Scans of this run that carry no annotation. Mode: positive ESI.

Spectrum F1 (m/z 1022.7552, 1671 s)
pk 117.094 6;
pk 291.207 3;
pk 349.261 4;
pk 357.138 1;
pk 407.312 3;
pk 423.317 2;
pk 424.301 1;
pk 469.260 1;
pk 507.270 1;
pk 1005.722 3;
pk 1006.714 4;
pk 1011.102 1;
pk 1021.121 1;
pk 1022.748 100

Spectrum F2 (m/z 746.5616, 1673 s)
pk 133.088 3;
pk 283.255 2;
pk 309.187 2;
pk 335.244 3;
pk 397.253 3;
pk 497.338 2;
pk 547.330 51;
pk 548.336 15;
pk 729.529 7;
pk 730.544 3;
pk 733.509 3;
pk 743.595 2;
pk 744.544 4;
pk 746.558 100

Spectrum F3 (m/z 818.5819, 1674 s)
pk 255.230 52;
pk 256.227 46;
pk 266.194 15;
pk 335.748 17;
pk 383.170 17;
pk 401.337 35;
pk 423.318 37;
pk 467.207 21;
pk 479.240 18;
pk 515.317 16;
pk 801.556 18;
pk 802.549 27;
pk 803.537 15;
pk 818.583 100

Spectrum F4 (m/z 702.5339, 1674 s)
pk 265.168 3;
pk 283.257 6;
pk 291.242 3;
pk 327.200 3;
pk 415.242 3;
pk 503.302 56;
pk 504.308 15;
pk 685.511 12;
pk 686.532 7;
pk 689.478 7;
pk 699.415 2;
pk 700.477 18;
pk 700.668 3;
pk 702.536 100

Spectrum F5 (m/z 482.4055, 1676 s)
pk 273.237 34;
pk 283.175 100;
pk 284.216 8;
pk 294.100 8;
pk 299.066 12;
pk 301.127 15;
pk 301.295 11;
pk 332.293 8;
pk 407.320 8;
pk 420.119 7;
pk 431.309 17;
pk 465.383 49;
pk 466.438 17;
pk 480.347 27

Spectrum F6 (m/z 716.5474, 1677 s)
pk 105.062 7;
pk 115.071 6;
pk 273.231 9;
pk 361.288 6;
pk 449.339 7;
pk 467.363 15;
pk 507.391 9;
pk 508.383 7;
pk 631.431 8;
pk 699.529 15;
pk 700.542 9;
pk 714.341 10;
pk 714.522 12;
pk 716.545 100

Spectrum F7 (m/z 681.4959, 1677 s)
pk 109.102 9;
pk 117.087 12;
pk 282.283 6;
pk 283.261 29;
pk 284.260 7;
pk 396.328 8;
pk 495.395 9;
pk 537.481 100;
pk 538.492 97;
pk 539.482 32;
pk 665.428 13;
pk 678.426 7;
pk 678.532 7;
pk 679.510 31

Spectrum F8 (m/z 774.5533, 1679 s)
pk 255.230 38;
pk 256.236 5;
pk 272.142 3;
pk 423.307 6;
pk 424.305 9;
pk 497.319 4;
pk 547.324 4;
pk 551.331 3;
pk 605.564 7;
pk 606.547 4;
pk 757.531 24;
pk 758.508 13;
pk 759.536 7;
pk 774.556 100

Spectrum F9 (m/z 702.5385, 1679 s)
pk 107.083 2;
pk 353.211 2;
pk 415.266 2;
pk 459.288 2;
pk 503.306 71;
pk 504.305 18;
pk 505.319 2;
pk 613.421 2;
pk 685.497 7;
pk 686.502 4;
pk 689.471 3;
pk 699.457 2;
pk 700.485 13;
pk 702.530 100

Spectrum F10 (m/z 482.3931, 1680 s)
pk 107.096 7;
pk 273.240 48;
pk 283.171 100;
pk 284.178 10;
pk 347.257 14;
pk 356.095 8;
pk 359.230 13;
pk 424.332 10;
pk 447.313 8;
pk 463.367 9;
pk 464.367 10;
pk 465.379 56;
pk 466.387 14;
pk 480.340 46

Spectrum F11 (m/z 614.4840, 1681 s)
pk 133.083 6;
pk 291.231 16;
pk 327.198 5;
pk 335.248 6;
pk 371.218 7;
pk 399.234 7;
pk 415.252 100;
pk 416.256 21;
pk 525.374 13;
pk 597.453 14;
pk 598.451 4;
pk 599.460 4;
pk 601.427 15;
pk 614.477 42

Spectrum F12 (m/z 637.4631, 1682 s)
pk 95.081 36;
pk 117.097 34;
pk 283.262 87;
pk 329.244 33;
pk 349.256 41;
pk 407.299 36;
pk 447.336 34;
pk 448.304 33;
pk 491.293 34;
pk 523.307 41;
pk 621.396 32;
pk 623.451 38;
pk 634.430 74;
pk 635.423 100

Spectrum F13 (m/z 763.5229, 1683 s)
pk 114.089 12;
pk 285.277 12;
pk 327.749 18;
pk 329.286 11;
pk 551.496 100;
pk 552.496 42;
pk 553.492 11;
pk 613.415 14;
pk 631.430 11;
pk 747.517 10;
pk 760.570 21;
pk 761.528 17;
pk 761.860 11;
pk 763.525 52

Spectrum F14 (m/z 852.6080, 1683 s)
pk 121.024 49;
pk 162.062 58;
pk 293.057 47;
pk 311.046 58;
pk 335.157 49;
pk 377.245 80;
pk 423.302 72;
pk 439.309 51;
pk 501.064 49;
pk 542.148 100;
pk 635.375 68;
pk 702.541 59;
pk 731.406 54;
pk 836.575 68

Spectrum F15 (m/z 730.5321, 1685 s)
pk 255.231 38;
pk 256.234 7;
pk 299.252 3;
pk 317.202 3;
pk 387.306 4;
pk 388.316 3;
pk 423.302 2;
pk 713.498 33;
pk 714.501 14;
pk 715.486 4;
pk 727.393 3;
pk 727.554 2;
pk 728.528 4;
pk 730.528 100

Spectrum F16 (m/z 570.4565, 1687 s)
pk 133.087 7;
pk 269.178 7;
pk 291.228 17;
pk 317.247 5;
pk 327.199 12;
pk 335.253 21;
pk 337.197 5;
pk 355.208 26;
pk 371.227 100;
pk 372.231 12;
pk 481.349 14;
pk 553.428 14;
pk 557.398 16;
pk 570.450 27

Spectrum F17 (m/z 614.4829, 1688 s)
pk 117.082 5;
pk 133.083 4;
pk 291.226 9;
pk 315.282 4;
pk 327.203 6;
pk 371.221 6;
pk 399.237 6;
pk 415.251 100;
pk 416.251 18;
pk 525.374 3;
pk 597.458 20;
pk 598.452 8;
pk 601.415 7;
pk 614.477 48

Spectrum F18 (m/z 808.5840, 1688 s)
pk 291.236 100;
pk 304.059 46;
pk 318.204 52;
pk 337.257 51;
pk 349.277 57;
pk 423.304 100;
pk 429.262 52;
pk 539.300 46;
pk 675.490 59;
pk 753.966 47;
pk 791.543 59;
pk 792.538 79;
pk 793.545 48;
pk 794.544 46

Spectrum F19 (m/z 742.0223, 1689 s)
pk 117.095 37;
pk 285.289 36;
pk 292.801 39;
pk 305.755 56;
pk 309.202 41;
pk 327.756 70;
pk 329.311 45;
pk 441.271 38;
pk 551.496 99;
pk 552.531 47;
pk 723.510 33;
pk 733.005 37;
pk 739.553 56;
pk 742.012 100

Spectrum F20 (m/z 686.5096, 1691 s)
pk 102.088 9;
pk 255.231 65;
pk 256.233 15;
pk 283.266 8;
pk 299.262 4;
pk 367.257 4;
pk 387.308 5;
pk 491.387 8;
pk 495.388 4;
pk 549.489 4;
pk 669.477 37;
pk 670.470 18;
pk 684.536 4;
pk 686.513 100

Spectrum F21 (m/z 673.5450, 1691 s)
pk 102.090 17;
pk 117.090 4;
pk 273.247 6;
pk 317.271 5;
pk 423.317 7;
pk 463.362 10;
pk 464.352 4;
pk 491.396 8;
pk 537.487 8;
pk 655.510 12;
pk 656.504 5;
pk 670.505 7;
pk 671.485 5;
pk 673.545 100

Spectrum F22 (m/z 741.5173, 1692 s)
pk 105.061 25;
pk 133.083 25;
pk 267.193 22;
pk 305.747 29;
pk 329.305 32;
pk 338.109 24;
pk 420.201 30;
pk 497.361 32;
pk 551.505 100;
pk 552.498 23;
pk 732.999 32;
pk 738.591 36;
pk 739.549 60;
pk 741.513 99

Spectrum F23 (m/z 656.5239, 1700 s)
pk 154.090 11;
pk 337.217 15;
pk 459.277 17;
pk 460.300 12;
pk 512.427 14;
pk 513.488 9;
pk 621.470 19;
pk 638.504 66;
pk 639.506 66;
pk 640.495 13;
pk 641.501 10;
pk 654.433 13;
pk 654.573 9;
pk 656.519 100

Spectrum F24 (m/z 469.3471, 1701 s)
pk 93.067 11;
pk 105.071 13;
pk 119.084 14;
pk 283.172 20;
pk 293.077 12;
pk 295.119 43;
pk 299.252 18;
pk 338.127 100;
pk 339.135 30;
pk 415.315 22;
pk 434.320 13;
pk 451.353 17;
pk 467.281 25;
pk 467.421 11

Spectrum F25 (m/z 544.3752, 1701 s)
pk 91.046 12;
pk 105.066 11;
pk 109.101 12;
pk 291.233 15;
pk 292.055 48;
pk 383.289 14;
pk 401.215 12;
pk 403.231 12;
pk 426.128 11;
pk 509.314 11;
pk 529.374 12;
pk 542.151 24;
pk 542.294 15;
pk 544.379 100

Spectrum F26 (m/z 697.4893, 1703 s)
pk 117.084 31;
pk 133.079 36;
pk 285.283 28;
pk 295.680 36;
pk 309.180 25;
pk 327.755 29;
pk 329.311 37;
pk 353.217 29;
pk 397.230 32;
pk 591.362 26;
pk 688.977 64;
pk 689.950 28;
pk 695.528 100;
pk 697.481 78

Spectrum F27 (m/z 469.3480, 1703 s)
pk 93.064 22;
pk 291.226 17;
pk 295.119 68;
pk 296.124 27;
pk 299.252 17;
pk 315.195 13;
pk 338.123 100;
pk 339.129 24;
pk 340.159 12;
pk 415.321 16;
pk 449.313 13;
pk 466.541 13;
pk 467.277 25;
pk 467.453 21

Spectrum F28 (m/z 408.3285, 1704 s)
pk 96.039 34;
pk 103.064 62;
pk 109.100 100;
pk 123.118 36;
pk 136.100 31;
pk 227.198 51;
pk 270.025 72;
pk 354.316 39;
pk 373.310 30;
pk 375.290 58;
pk 389.215 33;
pk 391.344 70;
pk 392.302 50;
pk 393.189 41

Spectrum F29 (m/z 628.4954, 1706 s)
pk 273.239 90;
pk 274.239 24;
pk 279.181 17;
pk 317.261 36;
pk 361.294 34;
pk 377.281 19;
pk 379.304 82;
pk 380.305 29;
pk 419.340 24;
pk 495.332 20;
pk 611.468 100;
pk 612.482 24;
pk 625.389 24;
pk 626.439 28

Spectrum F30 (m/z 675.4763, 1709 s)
pk 102.086 14;
pk 121.059 4;
pk 133.087 5;
pk 265.161 4;
pk 285.276 4;
pk 399.232 5;
pk 473.370 5;
pk 491.385 9;
pk 492.376 5;
pk 525.366 7;
pk 537.482 100;
pk 538.482 19;
pk 659.472 10;
pk 673.547 62

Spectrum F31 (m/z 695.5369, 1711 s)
pk 133.085 48;
pk 328.755 44;
pk 365.188 40;
pk 371.244 39;
pk 372.216 40;
pk 423.296 68;
pk 424.317 44;
pk 442.290 48;
pk 515.309 55;
pk 523.447 47;
pk 660.439 39;
pk 679.469 47;
pk 692.495 65;
pk 693.433 100

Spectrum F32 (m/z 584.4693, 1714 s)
pk 107.094 46;
pk 111.051 26;
pk 287.256 26;
pk 295.727 26;
pk 317.263 39;
pk 335.278 33;
pk 375.294 57;
pk 394.326 31;
pk 567.459 94;
pk 568.459 43;
pk 571.414 36;
pk 581.432 27;
pk 582.426 100;
pk 582.590 98

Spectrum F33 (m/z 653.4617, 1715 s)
pk 133.083 75;
pk 283.172 39;
pk 285.283 88;
pk 309.196 57;
pk 327.766 40;
pk 329.299 100;
pk 353.219 36;
pk 371.222 34;
pk 485.287 31;
pk 515.312 32;
pk 517.319 29;
pk 549.429 34;
pk 644.929 33;
pk 651.441 60

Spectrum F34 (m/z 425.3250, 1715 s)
pk 95.045 3;
pk 106.069 2;
pk 107.082 3;
pk 149.019 3;
pk 291.218 3;
pk 315.118 3;
pk 365.184 7;
pk 373.353 3;
pk 381.396 2;
pk 385.169 2;
pk 391.354 4;
pk 407.362 3;
pk 408.343 2;
pk 423.304 100

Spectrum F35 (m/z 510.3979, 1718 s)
pk 107.083 6;
pk 109.105 4;
pk 119.082 3;
pk 255.228 100;
pk 256.232 18;
pk 283.183 4;
pk 299.250 3;
pk 313.242 3;
pk 373.124 3;
pk 445.327 4;
pk 493.364 8;
pk 495.375 3;
pk 508.336 8;
pk 508.536 25

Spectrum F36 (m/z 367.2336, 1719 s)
pk 91.055 2;
pk 103.079 2;
pk 148.050 1;
pk 184.859 1;
pk 197.050 1;
pk 228.198 2;
pk 267.168 2;
pk 320.330 2;
pk 324.330 2;
pk 331.260 2;
pk 348.299 4;
pk 350.217 1;
pk 365.246 6;
pk 367.234 100

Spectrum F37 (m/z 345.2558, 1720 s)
pk 107.042 38;
pk 111.122 49;
pk 117.070 45;
pk 133.080 100;
pk 156.128 54;
pk 204.791 51;
pk 302.144 46;
pk 308.269 55;
pk 309.313 40;
pk 313.115 35;
pk 325.252 29;
pk 327.233 36;
pk 328.074 36;
pk 328.189 45

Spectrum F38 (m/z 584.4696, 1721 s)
pk 109.096 23;
pk 131.108 19;
pk 273.242 49;
pk 283.180 18;
pk 317.273 40;
pk 335.281 39;
pk 375.297 59;
pk 376.314 17;
pk 393.313 20;
pk 433.349 25;
pk 549.375 27;
pk 567.452 100;
pk 581.440 28;
pk 582.422 45

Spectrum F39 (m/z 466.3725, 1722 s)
pk 95.078 3;
pk 109.097 3;
pk 110.112 2;
pk 133.076 2;
pk 255.053 2;
pk 255.230 100;
pk 256.232 20;
pk 295.119 6;
pk 338.126 16;
pk 339.127 4;
pk 411.348 3;
pk 449.341 5;
pk 464.329 5

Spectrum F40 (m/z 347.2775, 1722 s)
pk 97.094 88;
pk 109.106 84;
pk 120.044 79;
pk 142.842 19;
pk 145.095 77;
pk 229.122 42;
pk 237.147 91;
pk 286.173 56;
pk 288.289 88;
pk 300.174 51;
pk 314.736 21;
pk 329.275 53;
pk 345.230 100

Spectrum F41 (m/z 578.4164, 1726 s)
pk 101.057 6;
pk 109.025 4;
pk 270.026 2;
pk 311.188 2;
pk 337.157 2;
pk 356.209 3;
pk 383.256 2;
pk 398.350 2;
pk 414.393 2;
pk 527.339 2;
pk 558.427 2;
pk 559.376 2;
pk 576.639 3;
pk 578.411 100

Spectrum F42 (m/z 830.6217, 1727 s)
pk 273.202 4;
pk 284.702 5;
pk 299.085 5;
pk 332.241 5;
pk 351.114 4;
pk 355.070 8;
pk 423.315 5;
pk 425.205 5;
pk 465.332 5;
pk 611.037 4;
pk 813.593 9;
pk 814.589 7;
pk 815.605 5;
pk 830.618 100

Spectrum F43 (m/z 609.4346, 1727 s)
pk 285.007 13;
pk 285.280 30;
pk 299.059 12;
pk 309.191 13;
pk 329.293 40;
pk 353.217 36;
pk 355.069 100;
pk 356.061 32;
pk 435.350 12;
pk 473.313 12;
pk 593.458 13;
pk 600.930 13;
pk 607.349 19;
pk 607.425 18

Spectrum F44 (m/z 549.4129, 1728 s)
pk 115.075 26;
pk 117.089 100;
pk 255.165 25;
pk 291.215 60;
pk 309.240 20;
pk 313.214 18;
pk 349.259 75;
pk 407.299 43;
pk 411.200 22;
pk 425.304 27;
pk 465.341 51;
pk 483.367 23;
pk 507.343 18;
pk 528.322 19

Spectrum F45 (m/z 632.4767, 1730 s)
pk 269.172 10;
pk 291.228 26;
pk 317.241 10;
pk 331.262 14;
pk 335.256 32;
pk 337.202 11;
pk 355.205 60;
pk 356.206 15;
pk 481.348 54;
pk 482.356 22;
pk 539.396 14;
pk 615.444 66;
pk 616.444 30;
pk 632.469 100

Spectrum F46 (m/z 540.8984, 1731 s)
pk 270.024 8;
pk 270.314 9;
pk 273.253 21;
pk 292.051 36;
pk 349.268 11;
pk 426.124 9;
pk 427.113 8;
pk 503.331 7;
pk 505.338 9;
pk 520.507 9;
pk 538.360 7;
pk 538.587 100;
pk 539.223 11;
pk 539.356 8

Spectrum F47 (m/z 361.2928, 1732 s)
pk 103.049 48;
pk 105.035 100;
pk 109.107 61;
pk 121.058 46;
pk 124.079 51;
pk 280.232 69;
pk 283.257 37;
pk 290.237 56;
pk 303.075 40;
pk 307.827 57;
pk 320.209 34;
pk 338.043 39;
pk 345.137 52;
pk 359.169 41

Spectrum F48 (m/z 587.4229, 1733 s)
pk 133.081 27;
pk 285.272 38;
pk 291.225 92;
pk 305.256 26;
pk 311.183 100;
pk 312.183 45;
pk 331.262 42;
pk 345.280 31;
pk 349.266 51;
pk 355.207 46;
pk 437.327 37;
pk 571.422 80;
pk 572.409 28;
pk 585.474 30

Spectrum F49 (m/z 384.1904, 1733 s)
pk 105.077 20;
pk 115.047 23;
pk 143.085 19;
pk 259.712 18;
pk 272.066 100;
pk 276.720 18;
pk 295.266 18;
pk 324.321 30;
pk 328.269 20;
pk 343.185 20;
pk 347.278 19;
pk 349.285 22;
pk 366.383 20;
pk 382.149 19

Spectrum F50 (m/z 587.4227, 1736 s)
pk 133.085 57;
pk 285.279 43;
pk 291.225 66;
pk 311.186 100;
pk 312.184 29;
pk 329.296 45;
pk 331.258 32;
pk 349.264 33;
pk 353.212 50;
pk 355.212 49;
pk 455.343 50;
pk 495.361 29;
pk 571.419 88;
pk 572.413 43

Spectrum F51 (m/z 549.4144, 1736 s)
pk 115.075 13;
pk 117.089 100;
pk 262.197 12;
pk 291.215 56;
pk 313.193 12;
pk 349.261 47;
pk 350.261 10;
pk 407.301 24;
pk 408.309 12;
pk 425.307 10;
pk 465.341 15;
pk 523.377 9;
pk 547.369 17;
pk 547.471 17

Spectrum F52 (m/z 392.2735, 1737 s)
pk 98.088 3;
pk 105.066 5;
pk 107.082 4;
pk 120.087 4;
pk 133.091 5;
pk 211.137 4;
pk 251.053 4;
pk 304.216 3;
pk 318.237 24;
pk 319.248 4;
pk 373.267 6;
pk 374.281 11;
pk 390.260 5;
pk 392.277 100

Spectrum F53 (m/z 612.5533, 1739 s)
pk 255.230 12;
pk 256.240 2;
pk 281.052 2;
pk 283.258 28;
pk 284.264 6;
pk 355.068 19;
pk 356.070 8;
pk 357.065 6;
pk 415.038 2;
pk 415.251 7;
pk 597.458 3;
pk 610.184 3;
pk 610.384 2;
pk 612.550 100

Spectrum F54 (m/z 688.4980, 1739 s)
pk 99.074 40;
pk 117.094 48;
pk 133.088 65;
pk 144.045 56;
pk 291.223 41;
pk 292.218 37;
pk 309.254 36;
pk 384.218 45;
pk 407.309 65;
pk 466.191 40;
pk 466.309 36;
pk 550.479 64;
pk 617.370 100;
pk 686.452 71

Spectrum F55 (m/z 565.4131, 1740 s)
pk 282.285 33;
pk 285.278 45;
pk 296.328 38;
pk 297.316 32;
pk 309.192 34;
pk 312.331 37;
pk 329.298 71;
pk 333.185 36;
pk 353.218 80;
pk 357.155 29;
pk 527.346 30;
pk 547.314 52;
pk 562.555 100;
pk 563.352 40

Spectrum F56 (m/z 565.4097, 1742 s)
pk 105.067 42;
pk 133.085 94;
pk 282.274 61;
pk 283.175 61;
pk 285.285 47;
pk 309.185 66;
pk 312.325 70;
pk 329.292 100;
pk 353.212 80;
pk 397.241 42;
pk 441.261 40;
pk 467.366 41;
pk 547.322 65;
pk 563.550 64

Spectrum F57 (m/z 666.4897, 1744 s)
pk 117.093 45;
pk 281.249 100;
pk 282.253 64;
pk 291.218 52;
pk 311.231 38;
pk 337.173 33;
pk 349.259 38;
pk 523.456 61;
pk 541.396 32;
pk 551.500 61;
pk 663.572 38;
pk 664.473 32;
pk 664.634 48;
pk 666.480 68

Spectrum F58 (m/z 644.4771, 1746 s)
pk 105.078 34;
pk 118.092 29;
pk 273.177 31;
pk 291.209 42;
pk 307.217 31;
pk 349.249 38;
pk 353.259 51;
pk 365.257 28;
pk 373.255 28;
pk 375.295 28;
pk 509.280 32;
pk 627.443 38;
pk 642.487 100;
pk 644.485 61

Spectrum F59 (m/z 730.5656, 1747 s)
pk 117.087 5;
pk 278.207 4;
pk 283.129 5;
pk 291.204 5;
pk 323.176 5;
pk 423.322 6;
pk 425.224 5;
pk 463.359 12;
pk 538.481 8;
pk 595.377 4;
pk 713.544 12;
pk 728.454 11;
pk 728.578 11;
pk 730.561 100

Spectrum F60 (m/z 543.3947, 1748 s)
pk 105.071 34;
pk 117.084 29;
pk 133.082 33;
pk 273.244 28;
pk 291.231 38;
pk 292.058 29;
pk 293.160 30;
pk 305.245 100;
pk 311.183 70;
pk 329.301 24;
pk 335.255 24;
pk 397.232 39;
pk 527.380 49;
pk 528.393 31

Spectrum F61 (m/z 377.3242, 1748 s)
pk 96.081 19;
pk 108.084 21;
pk 119.096 15;
pk 209.763 15;
pk 250.087 16;
pk 299.220 100;
pk 300.225 25;
pk 301.219 27;
pk 331.211 15;
pk 337.223 16;
pk 350.186 19;
pk 359.412 20;
pk 361.288 25;
pk 375.296 67

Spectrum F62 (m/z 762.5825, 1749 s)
pk 269.231 23;
pk 295.198 55;
pk 313.212 73;
pk 385.280 60;
pk 457.323 67;
pk 458.325 28;
pk 529.380 67;
pk 551.505 100;
pk 552.502 51;
pk 601.442 51;
pk 745.552 35;
pk 746.545 44;
pk 760.579 61;
pk 760.852 56

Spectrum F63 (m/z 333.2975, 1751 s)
pk 91.049 95;
pk 93.057 52;
pk 94.071 52;
pk 105.065 100;
pk 108.089 63;
pk 121.986 27;
pk 130.039 66;
pk 153.116 41;
pk 258.131 52;
pk 277.259 44;
pk 298.138 18;
pk 315.256 66;
pk 317.203 66;
pk 331.192 85

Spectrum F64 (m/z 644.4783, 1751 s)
pk 107.080 16;
pk 117.088 17;
pk 270.705 16;
pk 283.251 14;
pk 291.224 18;
pk 367.232 13;
pk 399.352 11;
pk 407.291 14;
pk 433.340 15;
pk 459.276 16;
pk 466.354 11;
pk 573.343 11;
pk 641.405 16;
pk 642.473 100

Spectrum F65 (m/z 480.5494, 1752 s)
pk 91.052 1;
pk 95.082 1;
pk 133.089 1;
pk 270.310 1;
pk 271.308 1;
pk 283.164 3;
pk 285.328 1;
pk 315.277 1;
pk 423.306 1;
pk 443.323 1;
pk 445.366 1;
pk 464.350 1;
pk 478.356 2;
pk 480.545 100

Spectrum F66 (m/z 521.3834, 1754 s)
pk 89.058 12;
pk 133.079 15;
pk 270.074 45;
pk 288.085 100;
pk 312.113 17;
pk 327.210 12;
pk 330.136 20;
pk 344.076 16;
pk 404.128 18;
pk 425.343 13;
pk 479.334 10;
pk 481.353 25;
pk 503.315 12;
pk 519.345 12

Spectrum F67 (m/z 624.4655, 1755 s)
pk 117.090 11;
pk 281.242 100;
pk 282.246 14;
pk 291.213 7;
pk 353.213 10;
pk 371.226 12;
pk 413.337 7;
pk 589.474 7;
pk 607.442 38;
pk 608.435 17;
pk 609.429 9;
pk 621.430 9;
pk 622.464 9;
pk 624.457 44

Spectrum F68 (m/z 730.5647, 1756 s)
pk 273.240 5;
pk 274.248 3;
pk 281.196 5;
pk 317.267 3;
pk 405.320 6;
pk 423.321 10;
pk 424.334 7;
pk 463.357 6;
pk 538.474 3;
pk 713.537 13;
pk 714.555 5;
pk 727.531 4;
pk 728.563 7;
pk 730.559 100

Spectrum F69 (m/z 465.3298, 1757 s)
pk 91.045 2;
pk 130.087 4;
pk 133.088 1;
pk 295.122 9;
pk 315.194 5;
pk 338.128 11;
pk 339.132 2;
pk 344.233 2;
pk 404.316 2;
pk 413.353 2;
pk 447.294 2;
pk 448.340 2;
pk 463.337 12;
pk 465.330 100

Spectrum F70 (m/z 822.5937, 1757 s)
pk 109.101 11;
pk 291.271 13;
pk 313.203 12;
pk 423.301 57;
pk 424.304 17;
pk 433.349 10;
pk 487.315 14;
pk 613.436 15;
pk 614.422 19;
pk 615.421 13;
pk 653.389 11;
pk 805.552 14;
pk 806.562 37;
pk 822.585 100

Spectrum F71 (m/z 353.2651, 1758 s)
pk 108.042 4;
pk 109.103 4;
pk 119.086 5;
pk 136.127 4;
pk 277.269 4;
pk 279.126 4;
pk 295.168 4;
pk 311.203 5;
pk 312.230 5;
pk 319.229 4;
pk 319.309 7;
pk 325.225 6;
pk 326.127 5;
pk 353.263 100

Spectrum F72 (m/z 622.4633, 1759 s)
pk 115.073 28;
pk 117.087 32;
pk 281.246 100;
pk 287.202 34;
pk 291.217 43;
pk 349.246 42;
pk 353.256 49;
pk 465.330 44;
pk 489.198 26;
pk 523.379 23;
pk 589.487 32;
pk 607.452 39;
pk 608.448 25;
pk 620.417 22

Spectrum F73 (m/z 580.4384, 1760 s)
pk 95.082 6;
pk 281.246 100;
pk 282.246 23;
pk 283.264 9;
pk 327.202 4;
pk 331.223 5;
pk 367.251 6;
pk 371.224 6;
pk 420.252 4;
pk 563.404 21;
pk 564.408 6;
pk 578.389 8;
pk 578.606 9;
pk 580.439 19

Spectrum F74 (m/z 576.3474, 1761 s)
pk 281.244 100;
pk 288.150 14;
pk 292.229 14;
pk 295.286 17;
pk 296.292 17;
pk 301.128 17;
pk 308.250 14;
pk 414.279 16;
pk 423.281 16;
pk 481.351 16;
pk 558.467 14;
pk 561.462 16;
pk 573.440 23;
pk 574.527 24

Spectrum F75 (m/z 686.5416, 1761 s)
pk 102.090 20;
pk 109.094 11;
pk 273.239 13;
pk 353.256 31;
pk 354.268 19;
pk 357.151 38;
pk 379.302 11;
pk 383.243 38;
pk 495.403 33;
pk 496.410 20;
pk 667.499 30;
pk 669.498 15;
pk 684.510 14;
pk 686.535 100

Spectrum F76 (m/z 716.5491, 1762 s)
pk 105.067 5;
pk 133.079 5;
pk 353.254 5;
pk 384.181 6;
pk 389.258 4;
pk 459.298 7;
pk 503.302 62;
pk 504.302 13;
pk 575.504 5;
pk 616.470 8;
pk 621.432 9;
pk 708.447 5;
pk 714.542 6;
pk 716.546 100

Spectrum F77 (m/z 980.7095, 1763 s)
pk 109.127 62;
pk 134.087 84;
pk 204.086 61;
pk 253.084 61;
pk 285.275 65;
pk 322.209 65;
pk 362.100 88;
pk 426.219 82;
pk 630.386 82;
pk 652.389 72;
pk 671.588 77;
pk 778.504 80;
pk 818.050 61;
pk 964.693 100

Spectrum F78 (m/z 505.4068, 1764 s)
pk 107.087 33;
pk 119.084 23;
pk 317.216 20;
pk 354.289 14;
pk 419.351 23;
pk 443.320 14;
pk 465.333 100;
pk 466.335 51;
pk 467.346 63;
pk 469.340 18;
pk 486.340 20;
pk 490.315 17;
pk 502.451 19;
pk 503.345 68

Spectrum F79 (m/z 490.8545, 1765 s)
pk 95.080 33;
pk 101.065 89;
pk 102.126 71;
pk 105.064 38;
pk 107.093 38;
pk 119.082 24;
pk 133.116 29;
pk 288.204 25;
pk 299.264 32;
pk 357.146 71;
pk 423.311 36;
pk 453.315 31;
pk 455.349 39;
pk 489.334 100

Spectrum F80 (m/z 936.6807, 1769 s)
pk 133.087 77;
pk 136.103 100;
pk 159.113 77;
pk 451.188 88;
pk 456.359 75;
pk 473.264 84;
pk 477.356 75;
pk 492.357 80;
pk 540.260 77;
pk 545.306 77;
pk 554.414 98;
pk 803.530 91;
pk 819.409 77;
pk 920.768 75

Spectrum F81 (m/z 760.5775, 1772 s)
pk 311.329 3;
pk 313.211 12;
pk 385.270 4;
pk 547.327 39;
pk 548.326 11;
pk 551.507 14;
pk 552.498 5;
pk 660.479 5;
pk 665.448 4;
pk 666.436 4;
pk 744.548 4;
pk 745.556 6;
pk 758.522 4;
pk 760.572 100

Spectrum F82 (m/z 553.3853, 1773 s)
pk 95.039 2;
pk 298.353 2;
pk 313.177 53;
pk 314.180 13;
pk 315.176 5;
pk 341.186 3;
pk 387.207 2;
pk 389.238 3;
pk 539.418 3;
pk 550.384 11;
pk 550.616 17;
pk 551.386 12;
pk 551.628 8;
pk 553.390 100

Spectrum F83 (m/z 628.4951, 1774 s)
pk 101.057 5;
pk 269.233 6;
pk 270.241 4;
pk 283.262 8;
pk 297.175 4;
pk 355.205 5;
pk 415.253 100;
pk 416.257 17;
pk 417.261 4;
pk 481.358 5;
pk 575.383 5;
pk 615.445 5;
pk 626.570 36;
pk 628.495 40

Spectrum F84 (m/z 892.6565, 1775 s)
pk 297.092 60;
pk 309.286 57;
pk 372.220 56;
pk 433.161 64;
pk 441.275 65;
pk 451.426 70;
pk 463.228 55;
pk 495.334 60;
pk 503.354 55;
pk 505.261 100;
pk 548.345 55;
pk 553.407 69;
pk 690.596 61;
pk 695.424 56

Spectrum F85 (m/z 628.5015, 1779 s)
pk 101.061 13;
pk 269.250 9;
pk 283.259 13;
pk 327.202 4;
pk 353.248 8;
pk 355.207 6;
pk 371.227 4;
pk 415.251 100;
pk 416.252 20;
pk 417.262 5;
pk 611.470 7;
pk 625.399 4;
pk 626.563 29;
pk 628.496 56

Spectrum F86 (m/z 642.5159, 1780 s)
pk 101.064 11;
pk 117.087 17;
pk 133.083 15;
pk 273.243 22;
pk 302.694 14;
pk 309.205 13;
pk 317.269 25;
pk 335.276 15;
pk 349.269 11;
pk 375.312 32;
pk 625.483 54;
pk 626.472 13;
pk 629.454 12;
pk 642.515 100

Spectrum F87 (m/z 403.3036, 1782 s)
pk 91.045 51;
pk 99.051 54;
pk 105.072 91;
pk 172.152 42;
pk 261.227 46;
pk 271.185 53;
pk 277.224 94;
pk 279.221 51;
pk 295.226 100;
pk 296.221 81;
pk 345.367 52;
pk 358.289 89;
pk 365.300 45;
pk 366.317 44

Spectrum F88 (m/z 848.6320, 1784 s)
pk 133.082 19;
pk 299.722 15;
pk 329.318 14;
pk 373.186 100;
pk 374.185 12;
pk 413.193 13;
pk 425.278 17;
pk 459.272 14;
pk 463.351 14;
pk 753.492 22;
pk 754.503 12;
pk 831.597 29;
pk 832.599 50;
pk 833.606 30

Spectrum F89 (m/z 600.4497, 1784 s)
pk 117.089 100;
pk 270.031 36;
pk 291.217 80;
pk 292.215 37;
pk 311.183 33;
pk 349.256 56;
pk 357.152 36;
pk 367.278 32;
pk 407.299 73;
pk 415.248 35;
pk 465.347 55;
pk 531.389 31;
pk 566.428 35;
pk 598.544 59

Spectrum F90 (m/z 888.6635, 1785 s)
pk 133.087 61;
pk 261.212 63;
pk 320.748 80;
pk 361.261 77;
pk 418.222 67;
pk 433.187 67;
pk 449.348 58;
pk 468.327 72;
pk 500.390 100;
pk 501.288 71;
pk 502.396 72;
pk 792.581 84;
pk 793.574 87;
pk 873.692 90

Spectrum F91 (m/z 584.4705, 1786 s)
pk 101.057 3;
pk 119.042 4;
pk 283.172 7;
pk 291.230 10;
pk 300.149 6;
pk 311.182 7;
pk 315.294 4;
pk 327.202 6;
pk 353.221 6;
pk 371.227 100;
pk 372.233 16;
pk 566.418 12;
pk 567.432 12;
pk 584.467 22

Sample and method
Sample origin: Streptomyces fradiae
Mass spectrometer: micrOTOF-Q II
Preparation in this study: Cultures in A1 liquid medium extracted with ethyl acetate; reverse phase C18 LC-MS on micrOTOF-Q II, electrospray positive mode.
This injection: method: C18 reverse phase, ESI positive, micrOTOF-Q II; insecticidal activity class: A; medium: A1 liquid medium; extract: ethyl acetate; material: bacterial culture extract
Dataset: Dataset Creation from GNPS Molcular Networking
